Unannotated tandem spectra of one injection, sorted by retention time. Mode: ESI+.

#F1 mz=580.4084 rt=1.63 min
184.072 = 999
258.108 = 26
313.273 = 90
419.259 = 40
478.330 = 195
496.338 = 424
501.239 = 49
522.353 = 624
560.315 = 171
560.409 = 42

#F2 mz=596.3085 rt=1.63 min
184.072 = 200
419.186 = 46
478.260 = 113
496.337 = 56
522.357 = 120
534.287 = 117
580.364 = 127
594.307 = 999
594.376 = 361
596.315 = 90

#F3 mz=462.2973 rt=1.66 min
290.286 = 120
308.293 = 124
442.972 = 28
444.287 = 125
444.370 = 978
462.299 = 999

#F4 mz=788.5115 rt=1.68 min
184.073 = 134
478.330 = 101
496.341 = 999
554.393 = 37
594.375 = 44
728.319 = 72
788.513 = 571

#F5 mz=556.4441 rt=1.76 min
184.073 = 389
339.291 = 37
415.287 = 39
498.346 = 65
504.346 = 171
522.354 = 999
539.416 = 56
556.444 = 191

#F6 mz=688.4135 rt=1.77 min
184.073 = 271
415.286 = 45
498.346 = 97
522.354 = 188
539.411 = 73
556.301 = 46
556.443 = 269
570.173 = 321
630.191 = 104
688.418 = 999

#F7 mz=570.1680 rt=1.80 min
184.075 = 16
376.316 = 78
389.306 = 476
451.365 = 33
468.389 = 32
497.148 = 14
511.158 = 191
530.325 = 290
568.376 = 19
570.172 = 999

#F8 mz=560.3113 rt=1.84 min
339.291 = 34
343.193 = 21
407.335 = 24
485.263 = 495
501.238 = 109
544.337 = 999
560.311 = 614

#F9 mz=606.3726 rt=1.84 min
184.072 = 210
217.018 = 38
339.285 = 32
485.263 = 256
501.238 = 156
544.338 = 551
548.378 = 48
560.213 = 44
560.314 = 999
606.374 = 486

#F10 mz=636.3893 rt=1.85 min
184.073 = 411
441.987 = 20
485.265 = 19
501.238 = 17
544.335 = 43
560.313 = 78
606.374 = 114
618.006 = 16
634.377 = 8
636.387 = 999

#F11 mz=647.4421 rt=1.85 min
184.072 = 251
343.196 = 48
441.983 = 21
560.327 = 27
606.378 = 20
618.007 = 24
636.173 = 28
636.388 = 999

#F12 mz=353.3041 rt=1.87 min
95.087 = 42
151.096 = 120
232.984 = 49
282.278 = 285
293.006 = 38
300.291 = 58
333.301 = 999
335.296 = 510
350.327 = 153
353.304 = 116

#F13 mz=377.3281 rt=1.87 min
59.065 = 103
195.124 = 122
282.280 = 143
319.195 = 999
333.297 = 504
335.294 = 555
337.206 = 279
350.326 = 127
353.307 = 91
377.324 = 296

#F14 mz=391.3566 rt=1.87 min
59.063 = 398
149.023 = 259
319.194 = 519
320.197 = 636
333.303 = 211
337.205 = 336
338.209 = 263
363.310 = 999
377.327 = 248
380.335 = 213

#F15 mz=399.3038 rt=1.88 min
319.194 = 389
320.197 = 281
333.302 = 243
337.207 = 254
338.209 = 228
363.307 = 515
377.244 = 187
380.340 = 172
391.356 = 230
399.308 = 999

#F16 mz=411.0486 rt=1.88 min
59.063 = 38
217.018 = 999
320.198 = 22
363.312 = 39
391.361 = 27
399.242 = 24
399.308 = 193
400.312 = 85
400.343 = 122
411.048 = 133

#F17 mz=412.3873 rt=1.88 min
59.063 = 222
217.018 = 999
218.022 = 54
363.310 = 34
399.292 = 28
399.312 = 99
400.314 = 53
400.343 = 59
412.390 = 101

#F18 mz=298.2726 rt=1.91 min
136.930 = 192
252.270 = 424
256.968 = 198
263.237 = 200
264.278 = 200
274.975 = 443
282.282 = 666
289.993 = 140
292.993 = 158
298.276 = 999

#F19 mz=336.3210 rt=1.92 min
57.073 = 29
69.072 = 24
71.088 = 25
89.060 = 84
133.086 = 37
151.096 = 198
257.249 = 24
301.288 = 86
319.195 = 964
319.286 = 999

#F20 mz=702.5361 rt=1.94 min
184.073 = 185
377.321 = 27
414.360 = 58
646.145 = 20
646.191 = 21
646.281 = 113
646.408 = 999
685.506 = 34
702.537 = 415

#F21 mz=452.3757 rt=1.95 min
217.020 = 33
239.150 = 44
266.285 = 430
284.295 = 194
319.194 = 45
401.197 = 128
420.288 = 170
421.349 = 35
438.298 = 999
452.378 = 133

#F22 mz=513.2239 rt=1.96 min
184.072 = 174
185.077 = 123
266.284 = 133
319.195 = 158
401.200 = 126
438.299 = 726
443.254 = 170
452.370 = 125
502.325 = 376
513.222 = 999

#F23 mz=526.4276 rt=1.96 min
184.073 = 163
186.078 = 128
269.003 = 96
319.194 = 120
438.296 = 330
443.254 = 107
495.351 = 103
502.326 = 169
513.224 = 871
513.364 = 999

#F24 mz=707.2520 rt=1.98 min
184.073 = 257
427.011 = 83
445.022 = 108
510.351 = 130
564.364 = 34
594.376 = 401
594.418 = 21
622.407 = 999
707.249 = 195

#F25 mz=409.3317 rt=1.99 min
57.073 = 103
151.076 = 205
165.091 = 251
177.092 = 190
191.107 = 103
251.165 = 132
265.178 = 98
283.263 = 999
402.357 = 886
409.331 = 985

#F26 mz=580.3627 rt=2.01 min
184.073 = 420
473.265 = 348
489.238 = 199
492.277 = 38
522.350 = 74
530.360 = 64
532.335 = 522
548.312 = 999
548.371 = 680
580.359 = 813

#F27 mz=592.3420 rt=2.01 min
184.074 = 369
473.267 = 251
489.239 = 119
494.311 = 34
522.356 = 117
532.335 = 380
548.312 = 599
548.372 = 465
580.359 = 999
592.342 = 322

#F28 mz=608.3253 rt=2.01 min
184.073 = 52
473.261 = 38
489.233 = 59
492.278 = 63
532.336 = 71
548.307 = 247
548.364 = 93
580.362 = 167
592.345 = 143
608.322 = 999

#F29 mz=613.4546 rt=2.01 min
104.107 = 42
489.228 = 74
492.277 = 111
548.306 = 190
548.373 = 49
580.361 = 120
592.346 = 95
608.324 = 999
608.381 = 68
613.454 = 291

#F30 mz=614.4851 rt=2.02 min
473.262 = 80
492.274 = 127
532.340 = 161
548.307 = 206
548.375 = 53
555.163 = 91
580.363 = 64
597.456 = 92
608.322 = 941
614.481 = 999

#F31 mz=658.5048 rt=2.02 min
532.337 = 143
555.170 = 216
597.458 = 179
608.322 = 543
613.457 = 313
614.186 = 800
614.333 = 175
614.482 = 999
617.179 = 347
658.513 = 380

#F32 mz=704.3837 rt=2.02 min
184.073 = 133
510.355 = 999
608.323 = 134
613.454 = 58
614.182 = 167
614.478 = 202
617.177 = 141
646.412 = 67
658.513 = 112
704.387 = 185

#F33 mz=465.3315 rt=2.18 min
155.009 = 35
173.020 = 28
263.237 = 100
292.301 = 170
293.304 = 999
310.311 = 94
311.314 = 621
345.210 = 68
391.282 = 143
447.306 = 626

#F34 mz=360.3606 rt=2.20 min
58.067 = 26
119.087 = 157
163.075 = 64
217.017 = 999
217.100 = 56
240.267 = 131
242.281 = 22
319.194 = 26
360.363 = 938

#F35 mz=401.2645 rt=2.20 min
143.153 = 114
149.023 = 263
217.019 = 254
287.238 = 175
315.206 = 105
360.187 = 214
360.363 = 999
379.284 = 501
379.315 = 185
401.265 = 896

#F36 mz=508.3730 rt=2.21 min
104.107 = 76
292.299 = 204
310.308 = 123
390.276 = 70
421.357 = 73
443.251 = 183
446.304 = 130
464.312 = 999
486.297 = 196
508.379 = 688

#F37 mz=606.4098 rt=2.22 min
184.073 = 331
292.296 = 99
310.311 = 130
421.346 = 74
443.260 = 118
446.305 = 105
464.312 = 763
486.296 = 222
508.280 = 117
508.377 = 999

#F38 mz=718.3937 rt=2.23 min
184.073 = 207
464.312 = 22
508.377 = 29
524.371 = 79
606.371 = 22
650.146 = 35
650.436 = 999

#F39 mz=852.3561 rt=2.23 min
184.073 = 71
524.372 = 82
616.177 = 75
634.154 = 16
650.136 = 15
650.437 = 362
658.223 = 30
718.463 = 202
834.520 = 14
852.357 = 999

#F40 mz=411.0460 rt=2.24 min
217.018 = 999
295.195 = 259
313.206 = 681
331.217 = 81
336.220 = 34
355.270 = 24
377.198 = 58
377.266 = 133
411.047 = 133

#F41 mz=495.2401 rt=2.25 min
217.018 = 999
238.999 = 425
295.193 = 111
313.208 = 474
331.220 = 82
355.249 = 88
377.265 = 120
411.050 = 266
443.333 = 789
454.189 = 89

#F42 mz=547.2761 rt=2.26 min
146.981 = 123
232.982 = 152
250.993 = 143
341.305 = 310
445.024 = 121
487.280 = 954
488.283 = 322
489.223 = 999
524.373 = 784
547.273 = 353

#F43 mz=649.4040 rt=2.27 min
269.005 = 82
319.194 = 71
487.279 = 110
488.283 = 102
489.224 = 362
524.370 = 91
546.354 = 318
547.277 = 103
547.354 = 447
649.403 = 999

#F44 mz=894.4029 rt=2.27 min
319.197 = 45
489.225 = 86
521.143 = 41
524.372 = 41
546.356 = 81
547.355 = 113
638.159 = 212
649.405 = 953
656.172 = 446
894.398 = 999

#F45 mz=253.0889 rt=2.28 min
59.063 = 522
88.937 = 25
116.968 = 496
134.978 = 40
152.989 = 29
195.036 = 999
253.088 = 50

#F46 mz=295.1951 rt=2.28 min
101.106 = 21
116.968 = 64
134.979 = 20
195.035 = 999
237.083 = 461
253.091 = 37
256.211 = 21
256.264 = 157
295.195 = 843

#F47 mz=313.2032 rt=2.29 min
91.055 = 45
149.023 = 80
195.035 = 323
205.082 = 22
237.083 = 222
243.124 = 29
256.263 = 62
295.195 = 347
295.225 = 29
313.205 = 999

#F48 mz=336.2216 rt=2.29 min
149.023 = 35
195.036 = 116
237.083 = 125
253.091 = 24
256.259 = 22
295.194 = 535
313.205 = 999
327.222 = 41
331.216 = 158

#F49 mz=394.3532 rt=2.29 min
195.123 = 82
232.980 = 44
293.004 = 80
295.195 = 298
311.012 = 63
313.205 = 999
331.216 = 121
353.243 = 109
377.327 = 305
394.355 = 81

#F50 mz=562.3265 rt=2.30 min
184.071 = 52
269.001 = 126
295.195 = 46
306.013 = 57
313.206 = 92
369.298 = 59
428.374 = 999
489.226 = 330
551.410 = 172
562.333 = 288

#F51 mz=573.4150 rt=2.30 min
269.000 = 83
428.375 = 999
453.178 = 83
489.228 = 344
503.258 = 66
551.401 = 89
551.429 = 113
562.332 = 253
562.378 = 65
573.415 = 366

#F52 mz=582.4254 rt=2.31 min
184.072 = 391
428.370 = 959
471.191 = 108
489.221 = 315
513.198 = 96
524.374 = 999
551.433 = 127
562.323 = 327
562.355 = 145
573.418 = 600

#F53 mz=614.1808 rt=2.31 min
184.072 = 215
428.370 = 289
489.228 = 176
524.370 = 842
555.169 = 90
562.323 = 92
573.416 = 303
582.350 = 81
582.466 = 194
614.181 = 999

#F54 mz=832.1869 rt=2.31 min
428.372 = 103
489.227 = 57
524.369 = 308
555.173 = 97
573.418 = 101
594.170 = 53
614.181 = 459
638.155 = 72
656.170 = 148
832.190 = 999

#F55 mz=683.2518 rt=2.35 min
283.174 = 74
341.306 = 999
427.011 = 246
445.023 = 357
452.313 = 96
464.310 = 60
482.324 = 470
482.402 = 136
647.293 = 56
683.254 = 557

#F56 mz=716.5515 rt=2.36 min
184.073 = 111
341.306 = 220
427.009 = 111
445.023 = 379
482.326 = 170
647.291 = 82
683.254 = 446
683.433 = 126
699.536 = 95
716.554 = 999

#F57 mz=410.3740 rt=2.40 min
59.063 = 999
71.086 = 56
149.021 = 235
149.030 = 81
167.033 = 86
261.144 = 27
410.378 = 340

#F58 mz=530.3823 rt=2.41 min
184.073 = 288
185.076 = 61
186.078 = 60
341.303 = 83
471.305 = 223
506.360 = 194
509.368 = 87
524.372 = 430
527.380 = 999
530.379 = 690

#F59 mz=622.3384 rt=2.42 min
184.073 = 105
341.305 = 92
487.280 = 898
506.293 = 31
546.352 = 999
562.318 = 43
622.339 = 494

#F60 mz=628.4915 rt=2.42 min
104.108 = 45
184.073 = 88
487.279 = 589
506.293 = 84
546.353 = 820
562.319 = 94
611.472 = 106
622.340 = 730
622.405 = 362
628.489 = 999

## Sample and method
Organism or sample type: Rattus norvegicus
Preparation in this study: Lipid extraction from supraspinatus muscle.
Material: supraspinatus muscle
Setting: left shoulder
Health: rotator cuff tear
Time: 30 days after surgery
Project: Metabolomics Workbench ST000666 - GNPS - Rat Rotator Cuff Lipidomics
